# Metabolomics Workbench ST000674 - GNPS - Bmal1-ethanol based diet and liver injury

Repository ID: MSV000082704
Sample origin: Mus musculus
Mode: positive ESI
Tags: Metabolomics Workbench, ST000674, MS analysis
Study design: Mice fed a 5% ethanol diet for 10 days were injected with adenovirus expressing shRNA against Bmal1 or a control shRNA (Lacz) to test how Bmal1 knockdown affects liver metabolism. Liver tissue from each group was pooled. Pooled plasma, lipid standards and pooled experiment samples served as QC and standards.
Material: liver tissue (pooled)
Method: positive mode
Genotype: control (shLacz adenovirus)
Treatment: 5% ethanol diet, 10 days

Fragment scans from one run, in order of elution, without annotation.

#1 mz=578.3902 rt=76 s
{"mz": [184.073, 520.342, 578.396],
 "int": [40, 100, 16]}

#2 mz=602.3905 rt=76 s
{"mz": [184.073, 526.329, 544.340, 602.395],
 "int": [37, 5, 100, 15]}

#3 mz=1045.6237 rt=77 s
{"mz": [184.073, 520.340, 544.341, 568.345, 1045.626],
 "int": [17, 85, 100, 7, 84]}

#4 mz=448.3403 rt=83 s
{"mz": [223.052, 271.206, 279.116, 319.051, 375.112, 431.176, 448.343],
 "int": [6, 3, 4, 4, 11, 73, 100]}

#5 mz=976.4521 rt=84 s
{"mz": [616.176, 674.232, 976.455],
 "int": [100, 26, 14]}

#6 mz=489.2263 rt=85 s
{"mz": [59.062, 105.073, 105.086, 119.083, 229.082, 416.215, 472.291, 489.229],
 "int": [29, 4, 2, 2, 3, 5, 6, 100]}

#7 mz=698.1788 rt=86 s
{"mz": [521.138, 594.168, 638.159, 656.171, 698.180],
 "int": [13, 19, 100, 7, 46]}

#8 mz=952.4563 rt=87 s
{"mz": [616.177, 674.227, 952.452],
 "int": [100, 28, 16]}

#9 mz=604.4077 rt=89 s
{"mz": [184.074, 528.345, 546.354, 604.408],
 "int": [35, 4, 100, 17]}

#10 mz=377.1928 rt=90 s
{"mz": [159.117, 256.964, 317.180],
 "int": [4, 21, 100]}

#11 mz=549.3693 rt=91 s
{"mz": [86.098, 125.002, 184.073, 185.077, 186.078, 187.080, 363.283, 408.258, 488.210, 504.303, 531.349, 531.376, 549.361],
 "int": [1, 1, 20, 10, 13, 3, 2, 1, 1, 1, 4, 1, 100]}

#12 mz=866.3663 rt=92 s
{"mz": [521.134, 594.162, 638.158, 656.161, 866.367],
 "int": [6, 11, 97, 4, 100]}

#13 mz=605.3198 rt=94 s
{"mz": [184.073, 293.178, 351.226, 546.356, 547.358, 605.320],
 "int": [25, 10, 7, 14, 100, 55]}

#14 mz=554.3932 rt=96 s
{"mz": [184.073, 478.329, 496.340, 554.392],
 "int": [14, 8, 100, 11]}

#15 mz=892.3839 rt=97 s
{"mz": [521.137, 594.166, 638.158, 656.167, 892.382],
 "int": [6, 16, 93, 7, 100]}

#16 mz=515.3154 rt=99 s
{"mz": [86.099, 104.108, 125.000, 162.943, 181.027, 184.074, 192.959, 240.106, 260.921, 286.941, 295.196, 313.266, 313.278, 316.945, 329.652, 346.008, 359.188, 419.187, 419.258, 431.189, 475.217, 476.778, 478.258, 478.330, 484.753, 485.782, 515.313],
 "int": [1, 10, 2, 1, 1, 1, 1, 1, 1, 1, 3, 1, 5, 2, 1, 1, 1, 1, 3, 7, 4, 1, 4, 14, 1, 7, 100]}

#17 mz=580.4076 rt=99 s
{"mz": [184.073, 522.356],
 "int": [63, 100]}

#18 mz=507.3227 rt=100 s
{"mz": [104.107, 184.073, 195.058, 223.069, 313.271, 431.184, 449.200, 459.251, 462.270, 462.287, 478.328, 496.339, 497.346, 507.324],
 "int": [14, 22, 3, 3, 7, 9, 3, 24, 5, 3, 24, 64, 3, 100]}

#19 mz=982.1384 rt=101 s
{"mz": [184.072, 459.255, 478.329, 496.340, 497.340, 498.345, 518.322, 519.324, 522.351, 523.354, 528.307, 755.490, 971.580, 971.608, 972.612, 982.132],
 "int": [10, 12, 9, 100, 34, 5, 84, 33, 14, 5, 4, 7, 8, 41, 46, 90]}

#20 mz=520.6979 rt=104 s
{"mz": [104.108, 146.982, 184.074, 313.274, 315.283, 459.253, 460.253, 461.255, 496.337, 502.333, 518.317],
 "int": [10, 5, 53, 5, 5, 5, 24, 100, 5, 9, 10]}

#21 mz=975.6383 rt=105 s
{"mz": [184.074, 496.341, 522.357, 975.643],
 "int": [9, 40, 100, 43]}

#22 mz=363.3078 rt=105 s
{"mz": [59.064, 133.089, 191.012, 195.128, 213.031, 227.132, 251.041, 363.311],
 "int": [6, 44, 21, 100, 15, 15, 73, 58]}

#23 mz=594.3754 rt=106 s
{"mz": [146.982, 184.073, 389.307, 411.286, 431.192, 478.256, 534.288, 535.280, 594.372],
 "int": [2, 26, 2, 2, 1, 2, 2, 10, 100]}

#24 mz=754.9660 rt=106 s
{"mz": [104.109, 184.073, 459.246, 478.320, 496.339, 497.333, 504.324, 518.317, 518.343, 522.356, 523.349, 754.969],
 "int": [8, 22, 9, 6, 100, 8, 7, 19, 9, 77, 5, 61]}

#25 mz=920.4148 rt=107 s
{"mz": [616.177, 617.179, 638.161, 639.159, 640.165, 920.406],
 "int": [100, 9, 8, 27, 27, 97]}

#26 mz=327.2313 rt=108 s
{"mz": [50.022, 77.040, 80.971, 81.072, 84.082, 98.985, 142.089, 146.918, 151.055, 152.065, 168.051, 171.081, 174.993, 215.020, 215.033, 228.095, 251.000, 251.042, 273.257, 292.183, 309.203, 327.231],
 "int": [1, 1, 1, 1, 1, 12, 1, 2, 1, 6, 1, 1, 9, 1, 2, 4, 8, 2, 1, 1, 1, 100]}

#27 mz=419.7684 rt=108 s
{"mz": [104.104, 104.109, 112.990, 162.954, 184.079, 295.186, 295.197, 295.214, 319.194, 343.193, 343.206, 343.228, 419.762],
 "int": [8, 6, 9, 4, 17, 5, 19, 14, 5, 33, 5, 15, 100]}

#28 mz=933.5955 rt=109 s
{"mz": [313.274, 339.290, 436.284, 454.293, 462.297, 480.309, 518.322, 519.325, 653.139, 933.595],
 "int": [5, 9, 6, 29, 7, 46, 8, 7, 3, 100]}

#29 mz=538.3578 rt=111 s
{"mz": [59.064, 184.071, 282.286, 313.267, 339.291, 397.293, 462.295, 465.163, 478.195, 480.306, 497.196, 503.413, 520.294, 521.264, 538.353],
 "int": [5, 31, 3, 11, 6, 62, 17, 3, 12, 38, 13, 14, 11, 4, 100]}

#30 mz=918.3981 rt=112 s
{"mz": [521.138, 594.168, 638.159, 656.167, 918.398],
 "int": [7, 13, 89, 7, 100]}

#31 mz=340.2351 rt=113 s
{"mz": [81.072, 95.087, 121.100, 136.041, 149.133, 281.248, 305.248],
 "int": [7, 7, 8, 11, 9, 100, 4]}

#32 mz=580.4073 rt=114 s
{"mz": [184.073, 439.307, 504.346, 522.357],
 "int": [22, 17, 6, 100]}

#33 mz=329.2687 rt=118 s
{"mz": [80.975, 81.072, 95.084, 97.098, 98.985, 107.084, 121.098, 133.098, 135.117, 174.993, 176.990, 183.077, 219.209, 237.221, 251.002, 252.999, 255.227, 270.148, 294.214, 311.257, 312.261, 312.295],
 "int": [6, 6, 5, 5, 100, 8, 8, 5, 5, 55, 23, 6, 34, 35, 25, 49, 5, 5, 9, 49, 5, 6]}

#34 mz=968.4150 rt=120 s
{"mz": [521.136, 594.169, 616.174, 638.158, 656.171, 968.414],
 "int": [3, 6, 40, 60, 3, 100]}

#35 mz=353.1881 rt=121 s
{"mz": [55.061, 57.072, 81.070, 83.052, 117.073, 129.073, 132.090, 147.081, 147.121, 159.020, 165.028, 211.046, 211.057, 215.085, 261.226, 270.105, 293.177, 297.134, 336.289, 353.189],
 "int": [2, 1, 1, 10, 1, 1, 1, 2, 3, 4, 1, 1, 1, 1, 1, 1, 2, 2, 1, 100]}

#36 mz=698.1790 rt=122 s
{"mz": [521.141, 594.167, 638.159, 656.169, 698.179],
 "int": [12, 19, 100, 6, 55]}

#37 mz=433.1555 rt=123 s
{"mz": [147.019, 147.118, 159.081, 215.145, 223.051, 244.998, 271.208, 279.116, 321.025, 335.182, 377.091, 416.215, 433.153],
 "int": [5, 3, 4, 3, 8, 6, 5, 7, 21, 8, 49, 2, 100]}

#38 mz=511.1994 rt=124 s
{"mz": [104.108, 105.110, 125.001, 184.074, 185.076, 328.295, 455.132, 492.343, 493.345, 511.198],
 "int": [12, 4, 4, 61, 16, 5, 40, 3, 33, 100]}

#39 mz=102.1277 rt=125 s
{"mz": [58.068, 60.048, 60.084, 74.099, 102.130],
 "int": [11, 79, 18, 7, 100]}

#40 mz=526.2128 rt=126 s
{"mz": [223.051, 397.063, 453.123, 509.186, 526.214],
 "int": [10, 7, 27, 100, 14]}
